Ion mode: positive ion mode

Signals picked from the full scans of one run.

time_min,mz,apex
0.15,125.963,2.4e1
0.15,297.091,2.3e1
0.27,186.972,9.4e1
0.29,114.959,3.3e1
0.34,281.049,2.1e1
0.46,147.955,2.1e1
0.51,281.056,2.1e1
0.56,125.966,2.6e1
0.61,140.952,2.3e1
0.63,147.952,3.1e1
0.63,297.083,3.0e1
0.71,130.966,6.4e1
0.73,110.005,6.4e2
0.73,125.985,4.3e2
0.73,146.166,2.6e2
0.73,200.941,2.1e2
0.73,112.008,2.0e2
0.73,111.011,1.9e2
0.73,199.943,1.9e2
0.73,556.859,1.7e2
0.73,239.967,1.3e2
0.73,398.906,9.7e1
0.73,114.989,8.5e1
0.73,400.906,7.0e1
0.73,348.870,5.8e1
0.73,129.140,4.8e1
0.73,661.784,4.5e1
0.73,255.945,4.4e1
0.73,532.828,3.8e1
0.75,214.914,9.6e2
0.75,458.854,8.9e2
0.75,474.831,6.3e2
0.75,344.875,5.1e2
0.75,588.812,4.5e2
0.75,442.878,4.0e2
0.75,572.834,3.6e2
0.75,328.898,3.5e2
0.75,182.963,2.6e2
0.75,223.990,1.8e2
0.75,604.794,1.7e2
